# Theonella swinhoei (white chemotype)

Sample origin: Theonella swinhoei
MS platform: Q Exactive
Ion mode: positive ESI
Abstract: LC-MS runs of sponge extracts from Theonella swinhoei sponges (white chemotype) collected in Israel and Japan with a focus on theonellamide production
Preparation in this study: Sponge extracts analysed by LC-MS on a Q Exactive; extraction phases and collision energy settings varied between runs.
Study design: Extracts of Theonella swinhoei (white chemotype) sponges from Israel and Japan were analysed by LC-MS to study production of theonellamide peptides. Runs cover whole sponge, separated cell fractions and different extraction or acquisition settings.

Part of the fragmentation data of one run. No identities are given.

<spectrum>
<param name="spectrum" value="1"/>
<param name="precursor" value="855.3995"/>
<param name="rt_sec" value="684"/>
<mzs>173.0000 474.3727 489.3025 616.9261 675.8446 748.7032 810.5060 846.9055 855.3959</mzs>
<intensities>29 50 53 51 51 50 62 53 999</intensities>
</spectrum>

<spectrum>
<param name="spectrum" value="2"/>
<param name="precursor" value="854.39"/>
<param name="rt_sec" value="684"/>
<mzs>214.1886 219.2650 299.0341 368.9244 490.2672 637.9647 721.7310 738.3022 798.3490 810.3629 847.3732 854.3859</mzs>
<intensities>74 83 79 107 113 129 106 124 150 127 118 999</intensities>
</spectrum>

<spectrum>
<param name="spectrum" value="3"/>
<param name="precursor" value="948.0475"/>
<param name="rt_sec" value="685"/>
<mzs>849.4009 850.4055 851.4040 903.5561 904.0509 904.5578 905.0586 905.5601 906.0642 926.0579 926.5537 927.0437 927.5577 946.3419</mzs>
<intensities>535 351 151 398 393 446 360 347 62 66 119 67 134 999</intensities>
</spectrum>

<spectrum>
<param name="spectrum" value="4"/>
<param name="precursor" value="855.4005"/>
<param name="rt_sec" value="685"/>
<mzs>132.9307 147.9065 810.3568 810.5206 848.3887 855.3975</mzs>
<intensities>40 41 82 83 144 999</intensities>
</spectrum>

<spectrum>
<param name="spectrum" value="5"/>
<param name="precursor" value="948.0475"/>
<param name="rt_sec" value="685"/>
<mzs>850.3934 851.4074 852.3963 896.0479 903.5493 904.0516 904.5560 905.0684 905.5592 906.0651 906.5593 926.5516 927.0502 928.5396</mzs>
<intensities>554 318 308 93 386 783 999 705 592 276 226 253 139 104</intensities>
</spectrum>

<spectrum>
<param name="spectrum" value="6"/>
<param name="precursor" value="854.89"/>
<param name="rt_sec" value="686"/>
<mzs>127.8362 153.1148 252.7870 328.2122 682.4273 797.8615 810.3582 811.3643 848.3907 854.8878</mzs>
<intensities>64 68 81 99 115 136 175 162 244 999</intensities>
</spectrum>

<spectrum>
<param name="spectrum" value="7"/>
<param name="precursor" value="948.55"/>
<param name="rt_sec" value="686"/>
<mzs>849.4006 850.4031 894.5447 903.5561 904.0609 904.5618 905.0671 905.5584 906.0458 926.0487 926.5536 927.0563 927.5580 946.3394</mzs>
<intensities>285 421 126 609 659 999 568 430 224 271 124 254 154 837</intensities>
</spectrum>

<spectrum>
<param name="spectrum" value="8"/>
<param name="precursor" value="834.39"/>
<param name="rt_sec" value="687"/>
<mzs>249.7525 343.8354 387.8190 616.1761 832.4442 834.3845</mzs>
<intensities>35 39 36 43 552 999</intensities>
</spectrum>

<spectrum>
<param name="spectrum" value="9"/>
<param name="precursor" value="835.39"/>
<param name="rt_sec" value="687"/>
<mzs>215.0009 574.8260 633.7963 677.8584 808.6513 814.5123 817.4312 833.4479 835.3878</mzs>
<intensities>51 60 65 60 66 80 68 328 999</intensities>
</spectrum>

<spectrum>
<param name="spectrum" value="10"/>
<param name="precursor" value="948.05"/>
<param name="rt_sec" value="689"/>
<mzs>849.4044 850.4072 903.5674 904.0489 904.5599 905.0592 905.5641 926.5518 946.3410</mzs>
<intensities>113 79 139 192 211 167 100 71 999</intensities>
</spectrum>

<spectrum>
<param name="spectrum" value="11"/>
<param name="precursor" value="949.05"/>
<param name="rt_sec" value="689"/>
<mzs>850.4026 852.4001 867.4188 903.5520 904.0543 904.5634 905.0576 905.5616 906.0635 925.5488 926.0531 926.5551 928.0605 947.3453</mzs>
<intensities>369 111 137 650 839 540 382 517 150 118 284 310 132 999</intensities>
</spectrum>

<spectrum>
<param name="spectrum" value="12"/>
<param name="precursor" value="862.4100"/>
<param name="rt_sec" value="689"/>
<mzs>320.8505 378.2651 523.6072 525.3701 569.9198 845.4622 850.5911 860.4775 862.4078</mzs>
<intensities>57 50 57 68 66 99 73 496 999</intensities>
</spectrum>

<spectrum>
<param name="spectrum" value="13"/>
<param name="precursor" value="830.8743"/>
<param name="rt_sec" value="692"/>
<mzs>159.0914 172.8076 210.9014 322.9256 420.1905 533.2827 646.3557</mzs>
<intensities>999 164 222 225 377 391 275</intensities>
</spectrum>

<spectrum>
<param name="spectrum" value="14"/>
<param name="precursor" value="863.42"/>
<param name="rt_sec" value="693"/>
<mzs>452.3489 861.4774 863.4106</mzs>
<intensities>55 240 999</intensities>
</spectrum>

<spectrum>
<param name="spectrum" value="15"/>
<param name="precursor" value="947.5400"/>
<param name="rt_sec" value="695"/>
<mzs>849.3996 850.4061 894.5483 903.5552 904.0571 904.5587 905.0632 905.5656 925.5502 926.0490 926.5502 927.0617 927.5427 945.3347</mzs>
<intensities>520 434 95 668 630 999 579 366 122 214 256 333 94 622</intensities>
</spectrum>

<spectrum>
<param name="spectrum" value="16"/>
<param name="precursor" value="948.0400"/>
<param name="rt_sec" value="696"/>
<mzs>849.4073 850.4031 867.4028 903.5596 904.0532 904.5610 905.0594 905.5640 906.0711 926.0449 926.5531 927.0503 927.5541 946.3346</mzs>
<intensities>574 332 171 709 999 966 827 935 599 358 349 450 316 905</intensities>
</spectrum>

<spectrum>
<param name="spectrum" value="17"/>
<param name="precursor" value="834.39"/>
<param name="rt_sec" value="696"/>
<mzs>209.0952 232.9093 297.6775 405.8589 794.6472 832.4543 834.3831</mzs>
<intensities>72 66 77 81 92 417 999</intensities>
</spectrum>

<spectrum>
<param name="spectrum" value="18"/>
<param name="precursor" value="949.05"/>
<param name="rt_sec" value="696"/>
<mzs>898.0181 903.5613 904.0518 904.5496 905.0608 905.5626 906.0734 906.5588 907.0712 925.5472 926.5541 927.0574 927.5590 928.5546</mzs>
<intensities>160 549 363 826 765 999 609 566 137 138 128 126 131 125</intensities>
</spectrum>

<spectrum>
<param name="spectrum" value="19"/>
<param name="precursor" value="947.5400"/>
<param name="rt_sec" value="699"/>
<mzs>849.4026 850.4095 875.0175 896.0245 896.5507 900.4826 903.5566 904.0560 904.5590 905.0580 905.5627 926.0461 926.5512 927.0549</mzs>
<intensities>793 453 126 335 164 139 488 887 999 590 749 139 330 332</intensities>
</spectrum>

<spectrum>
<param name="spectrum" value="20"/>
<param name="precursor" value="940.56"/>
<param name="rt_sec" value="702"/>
<mzs>867.0264 867.5282 889.5189 894.5473 895.5657 896.0684 896.5645 897.0632 897.5668 898.0607 898.5684 919.0580 919.5590 940.5597</mzs>
<intensities>63 73 80 72 133 86 999 258 623 99 168 56 90 411</intensities>
</spectrum>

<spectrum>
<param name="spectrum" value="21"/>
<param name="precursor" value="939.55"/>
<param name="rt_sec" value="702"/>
<mzs>867.0300 867.5314 889.0202 889.5294 894.5522 895.0504 895.5569 896.0660 896.5632 897.0634 897.5643 918.5502 919.0541 919.5554</mzs>
<intensities>88 72 100 67 189 50 266 143 999 401 411 90 76 98</intensities>
</spectrum>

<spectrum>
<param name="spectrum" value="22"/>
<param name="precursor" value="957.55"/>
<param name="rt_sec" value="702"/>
<mzs>230.0963 638.8214 912.5610 913.0588 913.5622 914.0557 914.3863 914.5668 929.9913 934.5565 935.0495 935.5554 938.5003 957.5498</mzs>
<intensities>63 61 874 477 584 305 98 285 64 64 77 67 69 999</intensities>
</spectrum>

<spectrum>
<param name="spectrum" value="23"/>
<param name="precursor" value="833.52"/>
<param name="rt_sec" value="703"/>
<mzs>155.8750 223.1678 259.1668 273.0174 810.5127 811.0127 811.5156 831.4404 833.5317</mzs>
<intensities>26 36 29 34 46 54 47 401 999</intensities>
</spectrum>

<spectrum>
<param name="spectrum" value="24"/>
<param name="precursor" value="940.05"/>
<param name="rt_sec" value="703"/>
<mzs>867.0318 867.5309 889.5236 894.5482 895.5590 896.0591 896.5628 897.0640 897.5656 898.0588 918.5593 919.0634 919.5516 938.5447</mzs>
<intensities>81 123 115 240 285 153 999 527 578 138 125 119 90 100</intensities>
</spectrum>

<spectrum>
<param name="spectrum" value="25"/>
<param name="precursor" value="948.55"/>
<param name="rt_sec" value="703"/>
<mzs>894.5494 896.0464 897.0198 903.5578 904.0596 904.5573 905.0561 905.5611 906.0656 925.5549 926.0556 926.5513 927.0518 927.5514</mzs>
<intensities>138 127 152 614 819 999 675 602 373 149 144 362 463 148</intensities>
</spectrum>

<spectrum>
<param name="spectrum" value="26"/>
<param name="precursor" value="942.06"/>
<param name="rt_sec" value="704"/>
<mzs>863.4156 864.4208 867.0300 867.5315 889.5278 890.0281 896.5639 897.0657 897.5660 898.0664 898.5704 919.0602 919.5543 920.0497</mzs>
<intensities>999 209 135 105 90 86 809 680 848 255 256 102 139 121</intensities>
</spectrum>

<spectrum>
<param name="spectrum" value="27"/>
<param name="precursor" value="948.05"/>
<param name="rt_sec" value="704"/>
<mzs>895.0499 897.0201 897.5197 900.4829 903.0465 903.5496 904.0506 904.5568 905.0602 905.5616 906.0623 926.5526 927.0535 927.5516</mzs>
<intensities>179 182 373 322 155 667 806 999 679 680 296 601 480 377</intensities>
</spectrum>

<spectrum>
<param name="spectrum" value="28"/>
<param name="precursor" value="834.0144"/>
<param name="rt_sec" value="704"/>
<mzs>123.0801 129.0903 159.1168 183.1383 223.1702 263.1981 398.9267 530.4559 783.4916 810.5179 811.5179 832.4556</mzs>
<intensities>69 74 123 352 182 132 85 97 129 141 136 999</intensities>
</spectrum>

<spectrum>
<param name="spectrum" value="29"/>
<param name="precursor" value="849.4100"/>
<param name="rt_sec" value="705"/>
<mzs>129.9640 151.8685 152.0281 183.1367 232.2536 261.1203 831.4501 849.4120</mzs>
<intensities>25 25 25 43 29 32 172 999</intensities>
</spectrum>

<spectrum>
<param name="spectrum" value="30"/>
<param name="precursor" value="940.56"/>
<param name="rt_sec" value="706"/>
<mzs>867.0232 889.0280 889.5262 895.5616 896.0616 896.5654 897.0658 897.5648 898.0643 898.5667 918.5606 919.0631 919.5578 940.5623</mzs>
<intensities>90 99 90 244 144 999 861 725 266 93 164 178 191 170</intensities>
</spectrum>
